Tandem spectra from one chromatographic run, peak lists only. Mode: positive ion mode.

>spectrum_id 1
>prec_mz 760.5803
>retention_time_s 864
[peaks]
	{101.0696, 2%}
	{102.1255, 2%}
	{124.9982, 4%}
	{146.9812, 3%}
	{150.0997, 2%}
	{184.0727, 100%}
	{205.7746, 3%}
	{274.0070, 2%}
	{316.2751, 2%}
	{324.2699, 2%}
	{330.2751, 2%}
	{340.3565, 2%}
	{383.2743, 3%}
	{438.2829, 3%}
	{455.5442, 3%}
	{552.5181, 3%}
	{700.2499, 2%}
	{756.5341, 3%}
	{757.4722, 2%}
	{757.5494, 4%}
	{758.5891, 4%}
	{760.5820, 44%}

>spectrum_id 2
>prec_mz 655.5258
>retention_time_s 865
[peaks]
	{152.1532, 2%}
	{175.0932, 1%}
	{204.1168, 1%}
	{311.2901, 1%}
	{318.2257, 1%}
	{329.2956, 1%}
	{344.2295, 4%}
	{346.2432, 2%}
	{347.2593, 1%}
	{544.2896, 1%}
	{617.5436, 2%}
	{620.5086, 1%}
	{626.6934, 1%}
	{629.4089, 1%}
	{639.9129, 1%}
	{651.5637, 1%}
	{651.6990, 1%}
	{653.2903, 1%}
	{653.4193, 2%}
	{653.5098, 67%}
	{653.7823, 1%}
	{655.5247, 100%}

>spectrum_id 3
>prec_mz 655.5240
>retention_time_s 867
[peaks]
	{132.1105, 2%}
	{135.1161, 2%}
	{175.1096, 3%}
	{202.0879, 2%}
	{263.1212, 2%}
	{275.1472, 2%}
	{330.2374, 2%}
	{330.2542, 2%}
	{331.2594, 2%}
	{344.2258, 2%}
	{382.3534, 1%}
	{547.4971, 2%}
	{557.4470, 2%}
	{589.5031, 2%}
	{617.5445, 2%}
	{647.7232, 2%}
	{651.9385, 2%}
	{652.5580, 5%}
	{653.4340, 4%}
	{653.5102, 64%}
	{653.6326, 2%}
	{655.5252, 100%}

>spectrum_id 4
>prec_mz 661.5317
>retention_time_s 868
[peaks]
	{151.1445, 4%}
	{172.1450, 4%}
	{203.0529, 6%}
	{263.1678, 14%}
	{311.2037, 5%}
	{331.2617, 3%}
	{368.2194, 4%}
	{408.2202, 4%}
	{421.3783, 8%}
	{447.8260, 5%}
	{521.4284, 5%}
	{524.3163, 4%}
	{527.4739, 4%}
	{553.3633, 4%}
	{561.4433, 5%}
	{573.4972, 4%}
	{640.5311, 3%}
	{657.5463, 17%}
	{658.5413, 67%}
	{659.5379, 24%}
	{659.8685, 4%}
	{661.5367, 100%}

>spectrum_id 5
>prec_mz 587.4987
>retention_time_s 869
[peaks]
	{114.9738, 3%}
	{118.0692, 2%}
	{149.1338, 5%}
	{177.1613, 5%}
	{213.1632, 3%}
	{241.1412, 2%}
	{263.1575, 4%}
	{264.1442, 3%}
	{282.2612, 4%}
	{320.2257, 3%}
	{333.2814, 2%}
	{335.2900, 4%}
	{376.3229, 3%}
	{413.3465, 2%}
	{447.3885, 5%}
	{448.4162, 3%}
	{527.4824, 2%}
	{529.5335, 3%}
	{571.5089, 5%}
	{572.5049, 4%}
	{585.4886, 16%}
	{587.4985, 100%}

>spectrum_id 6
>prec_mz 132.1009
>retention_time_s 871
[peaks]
	{86.0948, 93%}
	{87.0977, 9%}
	{97.0110, 10%}
	{121.9659, 7%}
	{123.9615, 5%}
	{132.1018, 100%}

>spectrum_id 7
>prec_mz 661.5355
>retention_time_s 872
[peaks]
	{101.0728, 3%}
	{101.0939, 3%}
	{135.0763, 3%}
	{146.1068, 2%}
	{165.1703, 3%}
	{263.1607, 9%}
	{271.1427, 3%}
	{305.2545, 6%}
	{339.2674, 3%}
	{387.3548, 3%}
	{522.4062, 3%}
	{579.4357, 3%}
	{591.4769, 4%}
	{592.5036, 4%}
	{618.5544, 4%}
	{643.5701, 4%}
	{657.5459, 7%}
	{658.2824, 3%}
	{658.3575, 3%}
	{658.5438, 100%}
	{659.5514, 42%}
	{661.5350, 87%}

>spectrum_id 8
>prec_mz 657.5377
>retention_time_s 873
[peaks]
	{90.9996, 1%}
	{98.1012, 1%}
	{119.0384, 1%}
	{194.1350, 1%}
	{210.8967, 1%}
	{235.1292, 1%}
	{289.1713, 2%}
	{307.2682, 2%}
	{345.2339, 2%}
	{346.2520, 2%}
	{348.2471, 2%}
	{352.0004, 2%}
	{510.3804, 2%}
	{521.3895, 1%}
	{527.7512, 1%}
	{528.5439, 1%}
	{591.5056, 1%}
	{654.5163, 11%}
	{654.9723, 2%}
	{655.3970, 2%}
	{655.5248, 100%}
	{657.5410, 78%}

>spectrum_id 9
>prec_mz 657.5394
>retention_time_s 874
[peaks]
	{115.0338, 1%}
	{145.0962, 1%}
	{184.9961, 1%}
	{219.1447, 1%}
	{223.1295, 2%}
	{236.1359, 1%}
	{290.1826, 1%}
	{303.1966, 1%}
	{326.6756, 2%}
	{346.2537, 3%}
	{475.4221, 1%}
	{496.4562, 1%}
	{521.4232, 1%}
	{640.3872, 1%}
	{641.9437, 1%}
	{649.5914, 1%}
	{653.5057, 2%}
	{654.3975, 2%}
	{654.5086, 7%}
	{654.6020, 2%}
	{655.5248, 100%}
	{657.5396, 97%}

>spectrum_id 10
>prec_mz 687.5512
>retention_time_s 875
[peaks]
	{90.9718, 2%}
	{206.1337, 2%}
	{223.1259, 2%}
	{273.1827, 2%}
	{403.1102, 2%}
	{448.3945, 3%}
	{487.4160, 2%}
	{505.3318, 2%}
	{563.3702, 2%}
	{587.4479, 2%}
	{617.5111, 9%}
	{618.5135, 5%}
	{619.5237, 2%}
	{679.4402, 2%}
	{680.0490, 2%}
	{684.5511, 4%}
	{685.1707, 2%}
	{685.4396, 4%}
	{685.4716, 5%}
	{685.5546, 14%}
	{685.8060, 3%}
	{687.5548, 100%}

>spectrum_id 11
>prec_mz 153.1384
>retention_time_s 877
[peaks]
	{125.1054, 3%}
	{153.1369, 100%}

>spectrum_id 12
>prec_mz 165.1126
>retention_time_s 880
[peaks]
	{84.9605, 8%}
	{90.0532, 7%}
	{119.9750, 13%}
	{123.0756, 7%}
	{124.0869, 12%}
	{134.9600, 9%}
	{140.9924, 12%}
	{141.0667, 5%}
	{148.0889, 10%}
	{149.0717, 18%}
	{150.0553, 9%}
	{165.1140, 100%}

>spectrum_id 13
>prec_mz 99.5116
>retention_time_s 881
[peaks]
	{74.9364, 5%}
	{79.9945, 17%}
	{87.0030, 7%}
	{88.0039, 50%}
	{89.0022, 16%}
	{92.9478, 5%}
	{96.0104, 10%}
	{97.0079, 100%}
	{98.0084, 25%}

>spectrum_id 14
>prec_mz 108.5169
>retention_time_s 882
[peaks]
	{76.9978, 8%}
	{77.9990, 16%}
	{82.9442, 7%}
	{86.0065, 18%}
	{87.0024, 100%}
	{87.9584, 4%}
	{89.9477, 6%}
	{95.0109, 15%}
	{96.0072, 51%}
	{97.0078, 32%}
	{98.0128, 65%}
	{98.9500, 5%}
	{99.9462, 14%}
	{100.9890, 6%}
	{106.9504, 4%}

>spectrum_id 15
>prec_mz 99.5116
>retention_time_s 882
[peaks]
	{74.9335, 3%}
	{77.9888, 5%}
	{78.0026, 6%}
	{78.9982, 18%}
	{82.9999, 4%}
	{86.9998, 14%}
	{88.0031, 32%}
	{89.0000, 9%}
	{90.9472, 3%}
	{92.8815, 4%}
	{92.9450, 3%}
	{96.0079, 21%}
	{97.0091, 100%}
	{97.0861, 4%}

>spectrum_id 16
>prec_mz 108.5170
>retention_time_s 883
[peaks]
	{74.9966, 3%}
	{75.9040, 2%}
	{76.9990, 4%}
	{77.9976, 16%}
	{82.0121, 3%}
	{82.9940, 3%}
	{87.0028, 100%}
	{88.0047, 9%}
	{89.9504, 3%}
	{90.9456, 3%}
	{95.0119, 9%}
	{95.9663, 3%}
	{96.0095, 47%}
	{97.9525, 4%}
	{98.0118, 28%}
	{99.0153, 5%}
	{99.9461, 4%}
	{100.0148, 4%}
	{103.0060, 4%}
	{105.0286, 9%}
	{106.0095, 4%}

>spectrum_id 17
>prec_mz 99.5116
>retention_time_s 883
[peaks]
	{74.9367, 8%}
	{77.9983, 10%}
	{78.9990, 17%}
	{79.9949, 7%}
	{82.9982, 10%}
	{87.0037, 52%}
	{87.9661, 9%}
	{88.0021, 56%}
	{88.0239, 9%}
	{88.9999, 23%}
	{96.0077, 13%}
	{97.0086, 100%}
	{98.0066, 44%}

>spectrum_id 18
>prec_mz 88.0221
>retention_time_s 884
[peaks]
	{86.0042, 100%}

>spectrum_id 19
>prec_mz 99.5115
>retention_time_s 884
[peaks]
	{77.9970, 26%}
	{87.0017, 47%}
	{88.0041, 49%}
	{90.0065, 6%}
	{96.0097, 51%}
	{97.0091, 100%}
	{98.0059, 6%}

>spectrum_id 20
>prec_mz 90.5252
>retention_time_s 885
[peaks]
	{74.9375, 5%}
	{77.9986, 16%}
	{78.9292, 5%}
	{79.0163, 14%}
	{80.0195, 6%}
	{87.0031, 100%}
	{88.0028, 43%}
	{88.0215, 36%}

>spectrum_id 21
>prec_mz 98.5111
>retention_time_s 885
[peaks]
	{78.9911, 17%}
	{86.0042, 18%}
	{87.0035, 100%}
	{88.0034, 37%}
	{88.0204, 16%}
	{88.9989, 12%}
	{90.9457, 14%}
	{96.0084, 77%}
	{97.0067, 74%}

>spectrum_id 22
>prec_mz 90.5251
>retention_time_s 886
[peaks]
	{77.9961, 3%}
	{78.9962, 10%}
	{79.0171, 13%}
	{82.9948, 5%}
	{85.0034, 3%}
	{86.9007, 5%}
	{87.0025, 100%}
	{87.1216, 5%}
	{88.0030, 16%}
	{88.0219, 20%}
	{89.0028, 4%}

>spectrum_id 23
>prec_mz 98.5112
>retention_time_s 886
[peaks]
	{77.9947, 7%}
	{78.9946, 9%}
	{87.0025, 100%}
	{87.0583, 4%}
	{88.0042, 33%}
	{90.9441, 7%}
	{96.0105, 37%}
	{97.0092, 29%}

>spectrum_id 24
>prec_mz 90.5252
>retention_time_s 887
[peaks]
	{78.0021, 11%}
	{79.0147, 14%}
	{87.0036, 100%}
	{88.0040, 37%}
	{88.0220, 24%}

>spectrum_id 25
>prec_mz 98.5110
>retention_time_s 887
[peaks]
	{77.9971, 10%}
	{86.0052, 9%}
	{87.0023, 100%}
	{88.0033, 28%}
	{88.0225, 10%}
	{89.9375, 5%}
	{96.0090, 86%}
	{97.0083, 40%}

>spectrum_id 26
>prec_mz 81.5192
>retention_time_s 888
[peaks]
	{76.5138, 100%}
	{77.0155, 7%}
	{79.0164, 81%}
	{79.5195, 10%}

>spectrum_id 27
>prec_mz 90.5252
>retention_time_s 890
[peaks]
	{77.9975, 7%}
	{78.9944, 2%}
	{79.0153, 2%}
	{86.8676, 2%}
	{87.0028, 100%}
	{88.0005, 2%}
	{88.0213, 11%}

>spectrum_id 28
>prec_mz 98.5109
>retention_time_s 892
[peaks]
	{76.9989, 2%}
	{77.9976, 8%}
	{82.9956, 5%}
	{86.0173, 2%}
	{87.0031, 100%}
	{88.9501, 3%}
	{90.0053, 3%}
	{90.9461, 2%}
	{96.0087, 50%}
	{97.0090, 6%}

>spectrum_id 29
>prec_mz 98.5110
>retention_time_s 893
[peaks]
	{77.0011, 4%}
	{77.9990, 18%}
	{78.9998, 3%}
	{79.9954, 4%}
	{86.0042, 11%}
	{87.0034, 95%}
	{87.1131, 4%}
	{87.9676, 3%}
	{88.0023, 5%}
	{90.9465, 8%}
	{95.0111, 5%}
	{96.0079, 100%}

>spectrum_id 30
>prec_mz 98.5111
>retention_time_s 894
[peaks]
	{77.9965, 13%}
	{78.9964, 1%}
	{86.0042, 3%}
	{87.0029, 100%}
	{87.0750, 3%}
	{88.0023, 10%}
	{89.9358, 2%}
	{90.9468, 7%}
	{95.0112, 5%}
	{96.0085, 97%}
	{96.0958, 2%}
	{97.0093, 10%}

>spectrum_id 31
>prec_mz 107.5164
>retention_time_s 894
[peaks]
	{76.9987, 5%}
	{77.9967, 10%}
	{81.0413, 5%}
	{82.9801, 18%}
	{84.0133, 30%}
	{86.0062, 45%}
	{86.0791, 9%}
	{87.0038, 18%}
	{92.9948, 9%}
	{93.0190, 100%}
	{95.0098, 27%}
	{104.0182, 25%}
	{105.0323, 28%}
	{105.1052, 4%}

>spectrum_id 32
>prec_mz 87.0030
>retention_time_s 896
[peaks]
	{75.0084, 26%}
	{76.9998, 16%}
	{77.0150, 24%}
	{78.0117, 19%}
	{83.9835, 23%}
	{84.0134, 100%}
	{84.0314, 24%}

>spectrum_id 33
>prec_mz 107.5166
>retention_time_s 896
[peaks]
	{76.9982, 18%}
	{81.9979, 8%}
	{84.0141, 29%}
	{86.0047, 13%}
	{87.0028, 34%}
	{93.0191, 100%}
	{94.0218, 8%}
	{95.0110, 69%}
	{96.0082, 11%}
	{97.0075, 7%}
	{104.0144, 8%}
	{105.0317, 10%}

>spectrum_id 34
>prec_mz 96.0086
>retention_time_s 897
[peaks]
	{77.0000, 1%}
	{77.9982, 13%}
	{82.9945, 1%}
	{84.0125, 1%}
	{86.0045, 9%}
	{86.9700, 1%}
	{87.0033, 100%}
	{87.0673, 1%}
	{88.0027, 1%}
	{88.9522, 2%}
	{90.9455, 9%}
	{92.0001, 1%}
	{93.0201, 2%}
	{96.0080, 43%}

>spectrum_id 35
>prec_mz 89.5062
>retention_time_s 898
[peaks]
	{76.9292, 2%}
	{76.9986, 3%}
	{77.9979, 12%}
	{79.0158, 3%}
	{82.0098, 1%}
	{82.9953, 2%}
	{86.0053, 14%}
	{86.8830, 2%}
	{86.9787, 2%}
	{87.0031, 100%}
	{88.0040, 8%}

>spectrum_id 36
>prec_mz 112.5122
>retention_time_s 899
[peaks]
	{87.0031, 59%}
	{88.0036, 53%}
	{88.9497, 19%}
	{90.0009, 7%}
	{90.9466, 100%}
	{93.0187, 16%}
	{96.0099, 27%}
	{97.0084, 65%}
	{98.0067, 21%}
	{99.0135, 48%}
	{100.0120, 8%}
	{100.9424, 39%}
	{101.0121, 9%}
	{101.9478, 10%}
	{105.0137, 10%}
	{106.0145, 55%}
	{107.0114, 6%}
	{108.9583, 18%}

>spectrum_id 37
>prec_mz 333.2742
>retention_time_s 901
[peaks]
	{77.0389, 65%}
	{90.9450, 96%}
	{146.9857, 53%}
	{162.8780, 47%}
	{164.9796, 100%}
	{166.0094, 54%}
	{170.8920, 47%}
	{190.8786, 47%}
	{194.0401, 61%}
	{218.8813, 46%}
	{219.1764, 63%}
	{248.8667, 47%}
	{250.9989, 54%}
	{253.1451, 46%}
	{270.0905, 49%}
	{288.8402, 61%}
	{290.8539, 51%}
	{295.9053, 58%}
	{300.0381, 100%}
	{301.3753, 72%}
	{309.9150, 63%}
	{311.9080, 49%}

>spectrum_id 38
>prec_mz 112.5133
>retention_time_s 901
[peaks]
	{78.0000, 7%}
	{84.0147, 14%}
	{87.0031, 68%}
	{88.0035, 45%}
	{89.0010, 13%}
	{90.0008, 5%}
	{90.0135, 6%}
	{90.9472, 100%}
	{93.0193, 12%}
	{96.0068, 16%}
	{97.0084, 41%}
	{97.0270, 14%}
	{98.0063, 19%}
	{98.0314, 6%}
	{98.9717, 5%}
	{98.9851, 5%}
	{99.0123, 64%}
	{99.9454, 8%}
	{100.9440, 32%}
	{102.9544, 11%}
	{106.0130, 22%}
	{108.9563, 12%}

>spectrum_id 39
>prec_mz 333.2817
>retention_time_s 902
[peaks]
	{86.0960, 54%}
	{115.9867, 33%}
	{128.8988, 40%}
	{151.0065, 30%}
	{159.0156, 33%}
	{176.9986, 30%}
	{184.1356, 44%}
	{197.8917, 36%}
	{200.8704, 33%}
	{205.9439, 30%}
	{218.1442, 34%}
	{231.2369, 41%}
	{236.9230, 31%}
	{244.9080, 38%}
	{251.8991, 30%}
	{254.8890, 33%}
	{267.8962, 34%}
	{280.9056, 31%}
	{286.8764, 48%}
	{300.8971, 30%}
	{307.9120, 32%}
	{309.9066, 100%}

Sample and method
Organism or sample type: Mus musculus
Instrument: maXis
Health: obese no IgA
Material: feces
Genotype: Iga knockout
Antibiotics: none
Treatment: high-fat diet
Method: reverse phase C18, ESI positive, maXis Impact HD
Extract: ethanol-water (9:1)
Time: 11 months
Strain: C57Bl/6
Data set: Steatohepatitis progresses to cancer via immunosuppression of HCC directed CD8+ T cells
